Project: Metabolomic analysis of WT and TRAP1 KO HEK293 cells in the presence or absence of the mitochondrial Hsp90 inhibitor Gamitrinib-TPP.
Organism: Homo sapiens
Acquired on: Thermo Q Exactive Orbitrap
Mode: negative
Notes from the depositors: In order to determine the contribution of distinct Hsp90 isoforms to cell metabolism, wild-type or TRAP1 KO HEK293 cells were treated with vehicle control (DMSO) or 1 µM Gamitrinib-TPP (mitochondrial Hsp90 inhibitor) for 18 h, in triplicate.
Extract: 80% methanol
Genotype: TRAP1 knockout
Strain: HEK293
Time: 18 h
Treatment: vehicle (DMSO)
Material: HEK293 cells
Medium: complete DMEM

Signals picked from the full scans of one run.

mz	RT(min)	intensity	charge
89.024	0.13	2.0e6	-
89.024	0.40	2.1e6	-
141.017	0.60	4.7e6	-
89.024	0.75	2.0e6	-
89.025	0.80	1.9e6	-
89.024	0.95	1.9e6	-
141.017	1.06	5.1e6	-
89.024	1.06	2.0e6	-
89.025	1.15	1.8e6	-
166.994	1.18	1.1e6	-
114.020	1.20	6.8e5	-
89.024	1.40	2.0e6	-
127.015	1.80	7.0e5	-
232.925	1.85	7.9e5	-
194.906	1.85	5.8e5	-
114.020	1.96	6.7e5	-
393.278	2.02	9.2e5	1
101.024	2.02	6.0e5	-
417.322	2.04	1.1e7	1
265.148	2.04	7.2e5	1
403.307	2.04	4.8e5	1
141.017	2.06	6.4e6	-
389.291	2.06	5.2e6	1
89.024	2.06	2.0e6	-
166.994	2.06	1.1e6	-
473.218	2.08	1.1e6	1
283.264	2.10	4.6e6	1
281.249	2.12	4.9e5	1
255.233	2.16	6.5e6	1
227.202	2.25	4.3e5	1
141.017	2.29	6.3e6	-
257.176	2.29	1.1e6	1
233.046	2.29	5.3e5	1
199.170	2.33	7.5e5	1
171.139	2.49	1.1e6	1
141.017	2.62	6.7e6	-
157.123	2.62	9.7e5	1
89.024	2.64	1.9e6	-
89.025	2.73	1.8e6	-
150.002	2.75	4.3e5	1
187.007	2.80	3.2e5	1
89.024	2.96	1.9e6	-
97.041	2.96	7.2e5	-
129.092	3.09	3.2e5	1
141.017	3.13	6.9e6	-
194.989	3.18	3.3e5	-
112.986	3.20	3.1e7	1
129.056	3.20	7.0e6	1
197.963	3.20	3.3e5	-
114.020	3.22	6.1e5	-
156.991	3.27	5.4e5	-
141.017	3.29	7.2e6	-
89.024	3.29	2.0e6	-
92.025	3.35	1.1e6	1
97.041	3.35	7.6e5	-
89.025	3.40	1.8e6	-
89.024	4.11	1.8e6	-
141.017	4.18	6.8e6	-
353.049	4.40	3.1e6	1
168.067	4.40	2.4e6	1
89.024	4.49	1.7e6	-
141.017	4.58	6.9e6	-
115.040	4.62	2.0e6	-
89.024	4.76	1.8e6	-
141.017	4.85	7.1e6	-
111.020	4.91	7.7e5	1
156.991	5.30	4.8e5	-
190.054	5.41	1.0e6	1
146.966	5.50	3.6e5	-
178.051	5.50	3.2e5	-
89.025	5.52	1.9e6	-
89.024	5.56	1.8e6	-
89.024	5.70	1.8e6	-
156.991	5.70	5.1e5	-
134.047	5.77	4.0e5	1
112.052	5.99	6.0e5	1
89.024	6.04	1.9e6	-
156.991	6.10	5.0e5	-
85.030	6.22	4.5e5	1
156.991	6.39	5.5e5	-
156.991	6.54	5.3e5	-
89.024	6.56	1.8e6	-
192.034	6.79	2.0e6	1
89.024	6.83	1.9e6	-
156.991	6.96	5.6e5	-
147.045	7.05	3.9e5	1
164.072	7.07	2.5e7	1
246.075	7.07	1.3e6	1
97.041	7.07	5.8e5	-
351.133	7.07	3.4e5	1
89.024	7.11	2.1e6	-
132.012	7.15	1.0e6	1
156.991	7.15	5.7e5	-
92.975	7.15	4.2e5	-
89.024	7.18	2.1e6	-
131.091	7.28	2.7e6	1
130.087	7.30	4.0e7	1
156.991	7.32	5.6e5	-
218.103	7.38	1.3e7	1
300.106	7.38	5.6e5	1
281.099	7.38	5.4e5	1
254.080	7.38	3.4e5	1
92.975	7.40	4.4e5	-
130.051	7.42	6.0e5	-
97.041	7.55	5.7e5	-
130.051	7.57	1.3e6	1
212.090	7.63	1.5e6	1
166.018	7.63	1.2e6	1
92.025	7.70	5.1e5	-
181.051	7.72	4.8e5	1
172.958	7.83	2.0e6	-
127.001	7.83	7.6e5	-
156.991	7.83	6.0e5	-
218.103	7.83	4.6e5	-
232.925	7.83	4.5e5	-
232.979	7.83	3.3e5	-
89.024	7.92	3.0e6	-
203.083	8.00	2.6e6	1
89.024	8.02	3.4e7	-
160.062	8.02	7.7e5	1
292.140	8.05	3.9e5	1
148.044	8.07	6.1e6	1
230.047	8.07	8.5e5	1
243.062	8.09	8.9e5	1
114.020	8.13	5.5e5	-
91.029	8.13	4.4e5	1
288.986	8.15	5.9e5	-
187.042	8.17	8.0e6	1
186.046	8.17	2.2e6	1
171.028	8.17	1.9e6	-
87.009	8.17	1.1e6	-
201.038	8.17	1.0e6	1
89.024	8.20	8.4e7	1
92.025	8.30	4.3e5	-
101.024	8.33	6.5e5	-
146.966	8.39	2.3e6	-
143.991	8.39	5.8e5	-
223.020	8.39	4.9e5	-
198.075	8.52	5.9e5	1
92.975	8.52	4.9e5	-
127.015	8.55	8.0e5	-
97.041	8.55	4.9e5	-
117.075	8.57	8.5e5	1
143.108	8.57	6.8e5	-
114.020	8.57	5.7e5	-
151.026	8.59	9.8e5	1
130.087	8.59	8.1e5	-
116.072	8.61	1.5e7	1
213.013	8.61	1.0e6	1
97.041	8.65	4.9e5	-
151.061	8.65	4.2e5	1
114.056	8.67	5.9e6	1
112.986	8.67	6.1e5	-
129.039	8.69	5.1e6	1
130.087	8.69	8.0e5	-
128.035	8.71	8.9e7	1
279.060	8.71	3.5e6	1
257.078	8.71	1.5e6	1
430.084	8.71	5.6e5	1
155.010	8.71	4.7e5	-
361.063	8.71	4.2e5	1
89.024	8.75	7.2e6	-
127.015	8.77	8.0e5	-
292.042	8.77	4.1e5	-
127.002	8.80	7.3e5	1
210.038	8.82	1.9e6	1
150.017	8.84	3.8e5	-
302.001	8.86	7.9e5	1
308.099	8.90	6.0e5	1
228.049	9.10	3.9e5	1
217.003	9.14	1.1e6	-
326.109	9.14	1.1e6	1
217.030	9.14	1.0e6	1
242.052	9.14	5.5e5	1
220.119	9.14	5.0e5	1
201.026	9.14	4.7e5	1
146.046	9.16	1.6e7	1
116.035	9.16	6.9e5	1
113.024	9.16	5.3e5	1
161.046	9.16	3.2e5	-
215.033	9.18	3.2e6	-
179.056	9.18	1.9e6	1
114.020	9.18	5.8e5	-
180.067	9.20	8.8e6	-
262.070	9.20	9.7e5	1
360.130	9.20	4.0e5	1
344.073	9.20	3.4e5	-
157.037	9.22	7.2e5	-
129.056	9.22	4.8e5	-
75.009	9.26	5.8e5	-
127.001	9.31	7.6e5	-
157.037	9.35	1.1e6	1
89.024	9.50	4.2e6	-
181.072	9.53	6.2e6	1
217.048	9.53	1.6e6	1
238.093	9.55	3.4e5	1
173.957	9.55	3.3e5	-
232.979	9.59	6.7e5	-
172.958	9.61	3.2e6	-
208.935	9.61	7.0e5	-
235.954	9.61	3.4e5	-
89.024	9.72	6.7e6	-
161.046	9.75	1.9e6	-
143.035	9.75	1.4e6	-
71.014	9.75	8.1e5	-
305.023	9.83	6.3e5	1
164.039	9.85	5.4e5	1
344.102	9.88	3.8e5	1
141.017	9.90	1.3e7	1
223.020	9.90	1.2e6	-
127.015	9.90	8.6e5	-
261.059	9.90	3.5e5	1
156.991	9.92	7.1e5	-
105.019	9.92	6.1e5	-
92.975	9.92	4.3e5	-
116.072	9.92	3.9e5	-
149.046	9.94	1.0e6	1
359.120	9.94	7.9e5	-
321.080	9.94	4.8e5	-
212.024	10.02	4.4e5	1
112.986	10.04	6.7e5	-
294.069	10.04	5.0e5	1
98.025	10.04	4.1e5	1
88.040	10.08	3.3e6	-
212.065	10.08	2.2e6	1
71.014	10.08	1.8e6	-
310.115	10.08	1.5e6	1
89.024	10.10	1.2e7	1
119.035	10.10	8.0e6	1
242.052	10.10	2.7e6	-
130.051	10.10	1.3e6	1
239.077	10.12	5.0e6	1
161.046	10.12	4.1e6	-
74.025	10.12	3.3e5	-
365.117	10.12	3.2e5	-
310.126	10.14	5.1e6	1
283.030	10.14	7.0e5	1
129.056	10.14	4.9e5	-
125.024	10.14	3.4e5	-
88.040	10.16	5.5e6	1
113.025	10.16	4.7e6	1
71.014	10.16	1.9e6	1
87.009	10.16	1.7e6	-
85.030	10.16	5.4e5	-
130.062	10.18	7.7e6	1
101.024	10.18	3.4e6	1
143.035	10.18	3.3e6	-
283.114	10.18	2.5e6	1
131.035	10.18	1.5e6	-
436.165	10.18	4.7e5	1
179.056	10.20	2.8e7	1
367.105	10.20	1.0e7	1
135.030	10.20	8.6e6	1
547.169	10.20	6.1e5	-
225.062	10.20	6.1e5	-
316.117	10.20	6.0e5	1
143.108	10.20	5.9e5	-
92.025	10.20	5.1e5	-
315.094	10.20	4.0e5	-
366.109	10.22	2.8e6	-
89.024	10.24	1.2e7	-
97.041	10.24	6.3e5	-
88.040	10.26	5.9e6	1
271.103	10.26	1.4e6	1
118.055	10.26	3.8e5	-
162.049	10.26	3.3e5	1
298.114	10.28	4.1e7	1
74.025	10.28	1.3e6	-
72.009	10.28	8.6e5	-
127.051	10.28	6.2e5	1
287.052	10.28	5.0e5	1
83.025	10.28	4.3e5	-
306.100	10.28	4.2e5	1
111.020	10.28	3.8e5	-
118.051	10.30	5.3e7	1
268.104	10.30	3.3e5	-
112.999	10.34	1.5e6	-
118.047	10.34	4.1e5	-
154.062	10.36	1.6e7	1
200.054	10.36	2.2e6	1
334.126	10.36	2.2e6	1
259.091	10.36	8.2e5	1
118.056	10.36	3.7e5	-
295.102	10.36	3.4e5	-
141.017	10.38	8.2e6	-
245.043	10.38	2.3e6	1
124.007	10.38	2.0e6	-
167.021	10.38	1.2e6	-
282.057	10.38	4.1e5	-
288.076	10.42	1.4e6	1
292.016	10.42	8.6e5	1
211.001	10.42	3.2e5	-
115.040	10.44	6.8e5	-
190.016	10.44	4.1e5	-
304.071	10.46	1.4e6	1
232.979	10.46	4.4e5	-
255.009	10.46	3.4e5	-
206.010	10.48	6.8e5	-
297.973	10.50	1.0e6	-
94.981	10.50	3.2e5	-
271.004	10.56	3.1e6	1
405.119	10.56	5.9e5	1
418.001	10.56	3.7e5	-
466.124	10.56	3.6e5	1
249.022	10.58	3.4e6	1
130.957	10.58	2.6e6	-
94.925	10.58	5.6e5	-
181.966	10.60	2.5e6	1
98.967	10.60	2.1e6	-
124.013	10.60	4.2e5	-
130.062	10.60	3.8e5	-
108.013	10.62	2.3e6	-
336.899	10.62	6.4e5	-
79.957	10.62	4.9e5	-
215.033	10.64	4.0e7	1
130.062	10.64	1.1e6	-
94.991	10.64	9.0e5	-
379.082	10.64	7.3e5	1
214.049	10.64	7.2e5	-
165.040	10.64	6.2e5	-
130.051	10.64	5.5e5	-
319.006	10.64	4.7e5	1
166.039	10.64	3.2e5	-
124.007	10.66	7.7e7	1
280.104	10.66	1.8e7	1
125.011	10.66	2.1e6	-
250.093	10.66	2.1e6	1
160.061	10.66	1.9e6	1
198.954	10.66	1.4e6	-
125.007	10.66	8.2e5	-
286.070	10.66	6.6e5	1
316.080	10.66	6.4e5	1
125.004	10.66	3.9e5	-
270.077	10.68	6.4e5	-
195.976	10.68	5.2e5	-
128.055	10.68	5.0e5	-
96.988	10.68	4.3e5	-
193.979	10.68	4.1e5	-
87.973	10.68	3.4e5	-
377.086	10.70	2.3e6	-
378.098	10.70	1.6e6	1
94.991	10.70	1.2e6	-
140.976	10.70	6.3e5	-
70.946	10.70	6.1e5	-
142.973	10.70	6.1e5	-
146.068	10.70	5.5e5	-
72.943	10.70	5.1e5	-
89.970	10.70	3.6e5	-
330.919	10.72	3.9e6	1
118.051	10.72	2.6e6	-
314.905	10.72	1.2e6	-
329.923	10.72	9.8e5	-
145.107	10.72	7.9e5	-
145.052	10.72	6.1e5	-
276.932	10.72	5.8e5	-
253.942	10.72	4.5e5	-
176.056	10.72	3.6e5	-
197.958	10.72	3.6e5	-
125.036	10.74	1.0e6	-
234.931	10.74	6.5e5	-
251.945	10.74	4.8e5	-
275.054	10.74	3.3e5	-
145.062	10.76	4.2e8	1
181.039	10.76	1.5e7	1
127.051	10.76	1.2e7	1
112.999	10.76	1.9e6	-
112.986	10.76	9.8e5	-
109.041	10.76	7.9e5	-
254.939	10.76	7.5e5	-
173.082	10.76	4.9e5	-
146.059	10.78	3.1e6	1
312.908	10.78	2.6e6	1
155.002	10.78	1.9e6	-
252.942	10.78	1.9e6	-
94.925	10.78	1.5e6	-
308.099	10.78	1.4e6	1
174.964	10.78	7.4e5	-
258.921	10.78	6.3e5	-
292.059	10.78	6.2e5	-
98.025	10.78	5.3e5	-
128.035	10.80	8.7e6	-
145.067	10.80	2.0e6	-
311.912	10.80	6.6e5	-
350.017	10.80	4.0e5	-
89.024	10.82	3.9e6	-
145.015	10.82	9.4e5	-
291.131	10.82	4.7e5	1
147.068	10.82	3.3e5	-
87.009	10.84	1.4e6	-
80.917	10.84	5.0e5	-
262.976	10.84	3.8e5	-
203.021	10.86	1.8e6	1
130.957	10.86	1.6e6	-
78.919	10.86	4.0e5	-
199.001	10.86	3.2e5	-
208.935	10.88	2.2e7	1
98.967	10.88	2.8e6	-
209.934	10.88	2.3e6	1
112.999	10.88	1.8e6	-
212.928	10.88	6.3e5	-
